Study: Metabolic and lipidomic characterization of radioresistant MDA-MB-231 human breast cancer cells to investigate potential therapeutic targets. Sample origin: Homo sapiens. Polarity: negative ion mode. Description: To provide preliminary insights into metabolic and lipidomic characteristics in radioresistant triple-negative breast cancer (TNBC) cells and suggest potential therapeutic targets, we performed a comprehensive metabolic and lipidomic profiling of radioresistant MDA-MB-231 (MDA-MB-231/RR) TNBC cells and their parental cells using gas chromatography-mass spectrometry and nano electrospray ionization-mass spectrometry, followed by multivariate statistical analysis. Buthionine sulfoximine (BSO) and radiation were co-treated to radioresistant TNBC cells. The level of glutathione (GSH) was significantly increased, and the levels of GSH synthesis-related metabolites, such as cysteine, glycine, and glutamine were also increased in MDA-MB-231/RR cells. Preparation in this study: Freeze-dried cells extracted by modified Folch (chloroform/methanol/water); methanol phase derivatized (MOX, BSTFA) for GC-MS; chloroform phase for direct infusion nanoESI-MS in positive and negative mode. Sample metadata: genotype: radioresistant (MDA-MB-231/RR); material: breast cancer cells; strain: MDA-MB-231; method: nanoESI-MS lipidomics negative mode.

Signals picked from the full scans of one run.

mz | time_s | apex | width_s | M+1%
565.0 | 92 | 1.3e4 | 6 | -
787.0 | 92 | 8.4e3 | 7 | -
563.1 | 92 | 2.0e4 | 2 | -
785.7 | 92 | 1.2e4 | 5 | -
747.6 | 92 | 1.0e4 | 7 | -
807.9 | 92 | 6.9e3 | 15 | -
559.2 | 92 | 6.8e3 | 3 | -
583.9 | 93 | 8.2e3 | 6 | -
585.0 | 93 | 1.8e4 | 7 | -
535.1 | 93 | 1.1e4 | 7 | -
760.1 | 93 | 7.9e3 | 8 | -
885.6 | 93 | 1.1e4 | 10 | -
584.5 | 93 | 1.5e4 | 1 | -
594.1 | 93 | 8.4e3 | 4 | -
606.8 | 94 | 6.9e3 | 5 | -
562.1 | 94 | 9.4e3 | 5 | -
562.2 | 94 | 8.8e3 | 7 | -
536.0 | 94 | 7.5e3 | 6 | -
609.1 | 94 | 7.4e3 | 6 | -
583.8 | 94 | 7.0e3 | 2 | -
561.6 | 94 | 6.8e3 | 3 | -
563.0 | 94 | 2.0e4 | 19 | -
586.6 | 94 | 7.9e3 | 2 | -
536.5 | 94 | 1.0e4 | 4 | -
535.1 | 94 | 9.4e3 | 4 | -
611.0 | 95 | 7.2e3 | 12 | -
788.1 | 95 | 8.9e3 | 1 | -
566.1 | 95 | 8.1e3 | 4 | -
786.4 | 95 | 1.3e4 | 7 | -
535.5 | 96 | 7.9e3 | 2 | -
584.7 | 96 | 1.6e4 | 5 | 53
608.2 | 96 | 7.0e3 | 17 | -
562.3 | 96 | 1.3e4 | 7 | -
788.4 | 96 | 1.3e4 | 9 | -
564.4 | 96 | 1.2e4 | 9 | -
584.4 | 96 | 1.2e4 | 1 | -
565.1 | 97 | 1.4e4 | 4 | -
807.8 | 97 | 7.8e3 | 6 | -
610.2 | 97 | 7.5e3 | 10 | -
747.6 | 97 | 7.8e3 | 5 | -
610.8 | 97 | 7.6e3 | 10 | -
534.7 | 97 | 7.5e3 | 2 | -
563.3 | 97 | 1.7e4 | 1 | 55
788.0 | 97 | 8.5e3 | 1 | 75
564.9 | 97 | 1.4e4 | 8 | -
564.0 | 97 | 1.3e4 | 7 | -
594.3 | 97 | 7.1e3 | 1 | -
566.0 | 98 | 8.3e3 | 8 | -
760.2 | 98 | 7.8e3 | 8 | -
585.0 | 98 | 1.6e4 | 5 | -
534.8 | 98 | 9.3e3 | 1 | -
535.3 | 98 | 9.0e3 | 3 | -
558.8 | 98 | 7.2e3 | 11 | -
787.5 | 99 | 7.2e3 | 2 | -
785.6 | 99 | 1.0e4 | 8 | -
608.8 | 99 | 7.6e3 | 5 | -
536.1 | 99 | 7.2e3 | 9 | -
585.7 | 99 | 8.7e3 | 4 | -
594.2 | 99 | 8.3e3 | 7 | -
787.7 | 99 | 7.7e3 | 15 | -
587.1 | 100 | 9.4e3 | 9 | -
747.6 | 100 | 7.5e3 | 9 | -
565.1 | 100 | 1.4e4 | 6 | -
561.3 | 100 | 8.6e3 | 12 | -
611.0 | 100 | 7.0e3 | 13 | -
807.4 | 100 | 6.9e3 | 8 | -
537.0 | 100 | 1.4e4 | 6 | -
760.6 | 100 | 7.9e3 | 7 | -
584.5 | 101 | 1.4e4 | 2 | -
586.3 | 101 | 8.6e3 | 9 | -
559.2 | 101 | 6.8e3 | 3 | -
564.0 | 101 | 1.2e4 | 5 | -
760.4 | 101 | 7.0e3 | 3 | -
564.2 | 101 | 1.3e4 | 5 | -
788.3 | 101 | 1.2e4 | 10 | 55
608.8 | 101 | 7.8e3 | 3 | -
583.0 | 101 | 8.2e3 | 10 | -
786.1 | 101 | 1.2e4 | 10 | -
566.0 | 101 | 7.5e3 | 2 | -
594.1 | 101 | 9.9e3 | 4 | -
611.3 | 101 | 7.1e3 | 2 | -
608.1 | 102 | 6.8e3 | 11 | -
586.8 | 102 | 1.0e4 | 25 | -
535.3 | 102 | 9.0e3 | 1 | -
787.1 | 102 | 8.6e3 | 19 | -
534.6 | 102 | 8.2e3 | 1 | -
535.0 | 102 | 1.1e4 | 9 | -
786.9 | 102 | 8.7e3 | 12 | -
608.4 | 103 | 7.6e3 | 15 | -
760.1 | 103 | 7.6e3 | 6 | -
582.8 | 103 | 7.6e3 | 2 | -
807.7 | 103 | 6.9e3 | 10 | -
584.3 | 103 | 1.2e4 | 2 | -
786.5 | 103 | 1.1e4 | 1 | -
885.6 | 103 | 1.1e4 | 3 | -
566.2 | 104 | 8.4e3 | 8 | 59
561.0 | 104 | 7.6e3 | 2 | -
594.3 | 104 | 7.3e3 | 2 | -
786.5 | 104 | 1.3e4 | 15 | -
583.2 | 104 | 7.6e3 | 8 | -
534.6 | 104 | 7.2e3 | 2 | -
562.1 | 105 | 8.7e3 | 11 | -
760.1 | 105 | 7.8e3 | 4 | 77
536.9 | 105 | 1.4e4 | 6 | -
594.1 | 105 | 8.2e3 | 5 | -
537.3 | 105 | 1.1e4 | 2 | -
536.7 | 105 | 1.0e4 | 1 | -
558.9 | 105 | 7.7e3 | 16 | -
566.1 | 105 | 7.9e3 | 7 | 56
558.8 | 105 | 7.0e3 | 13 | -
561.0 | 105 | 7.8e3 | 6 | -
584.7 | 106 | 1.6e4 | 4 | -
788.4 | 106 | 1.3e4 | 13 | -
786.0 | 106 | 1.3e4 | 6 | -
564.9 | 106 | 1.3e4 | 7 | -
584.4 | 106 | 1.2e4 | 2 | -
606.8 | 106 | 6.9e3 | 14 | -
608.5 | 106 | 6.8e3 | 6 | -
747.6 | 107 | 8.6e3 | 2 | 64
565.3 | 107 | 1.1e4 | 1 | -
535.2 | 107 | 1.1e4 | 4 | 50
585.9 | 107 | 1.0e4 | 13 | -
563.2 | 107 | 1.7e4 | 3 | -
885.6 | 107 | 1.1e4 | 4 | -
747.5 | 107 | 7.3e3 | 3 | -
785.6 | 107 | 1.0e4 | 4 | -
594.1 | 107 | 8.3e3 | 4 | 38
610.2 | 108 | 7.8e3 | 11 | -
562.3 | 108 | 9.8e3 | 2 | -
587.1 | 108 | 9.2e3 | 6 | -
565.0 | 108 | 1.3e4 | 5 | -
536.1 | 108 | 7.2e3 | 12 | -
585.2 | 108 | 1.6e4 | 4 | -
563.8 | 108 | 1.1e4 | 4 | -
582.5 | 108 | 7.4e3 | 8 | -
609.2 | 108 | 6.8e3 | 5 | -
534.7 | 108 | 7.4e3 | 1 | -
561.1 | 109 | 7.6e3 | 6 | -
787.9 | 109 | 7.2e3 | 1 | -
584.6 | 109 | 1.5e4 | 3 | 44
535.0 | 109 | 1.0e4 | 3 | -
885.6 | 109 | 1.0e4 | 4 | -
534.9 | 109 | 1.0e4 | 5 | -
537.2 | 109 | 1.4e4 | 4 | -
583.9 | 109 | 9.2e3 | 5 | -
594.1 | 109 | 8.5e3 | 5 | -
610.1 | 109 | 7.2e3 | 9 | -
582.9 | 109 | 6.9e3 | 4 | -
564.0 | 110 | 1.3e4 | 10 | -
608.9 | 110 | 8.3e3 | 18 | -
785.7 | 110 | 1.1e4 | 4 | -
586.9 | 110 | 1.0e4 | 13 | -
586.1 | 110 | 7.8e3 | 3 | -
584.2 | 110 | 1.3e4 | 7 | -
609.2 | 110 | 8.6e3 | 3 | -
787.7 | 111 | 9.5e3 | 7 | -
566.1 | 111 | 7.8e3 | 6 | -
786.3 | 111 | 1.1e4 | 4 | -
747.6 | 111 | 6.8e3 | 5 | -
788.5 | 111 | 1.2e4 | 3 | 49
562.9 | 112 | 1.8e4 | 1 | -
585.1 | 112 | 1.8e4 | 1 | -
536.0 | 112 | 6.9e3 | 7 | -
885.6 | 112 | 8.9e3 | 4 | -
584.5 | 112 | 1.5e4 | 3 | 55
537.0 | 112 | 1.4e4 | 7 | -
760.3 | 112 | 7.9e3 | 16 | -
582.6 | 112 | 7.4e3 | 6 | -
594.1 | 112 | 7.3e3 | 4 | -
561.0 | 113 | 7.6e3 | 9 | -
788.6 | 113 | 1.0e4 | 1 | -
566.1 | 113 | 7.0e3 | 5 | -
562.5 | 113 | 9.5e3 | 1 | -
787.1 | 113 | 7.8e3 | 16 | -
760.5 | 113 | 7.0e3 | 7 | -
562.1 | 113 | 9.4e3 | 6 | -
564.4 | 113 | 1.1e4 | 2 | -
747.6 | 113 | 8.3e3 | 4 | -
584.9 | 114 | 1.8e4 | 17 | -
564.2 | 114 | 1.5e4 | 15 | -
788.4 | 114 | 1.2e4 | 1 | -
585.7 | 114 | 8.0e3 | 3 | -
585.0 | 114 | 1.7e4 | 5 | -
564.6 | 114 | 1.1e4 | 3 | -
566.2 | 114 | 8.2e3 | 6 | -
610.8 | 114 | 7.1e3 | 9 | -
747.6 | 115 | 7.8e3 | 6 | -
586.1 | 115 | 8.6e3 | 5 | -
562.4 | 116 | 1.4e4 | 2 | -
536.0 | 116 | 7.0e3 | 6 | -
585.2 | 116 | 1.4e4 | 2 | -
609.1 | 117 | 7.1e3 | 5 | -
563.2 | 117 | 1.8e4 | 1 | -
786.2 | 117 | 1.2e4 | 3 | -
786.6 | 117 | 9.7e3 | 11 | -
583.1 | 117 | 7.1e3 | 2 | -
594.4 | 117 | 6.9e3 | 1 | -
536.4 | 118 | 7.3e3 | 2 | -
786.3 | 118 | 1.0e4 | 1 | -
786.9 | 119 | 9.4e3 | 4 | -
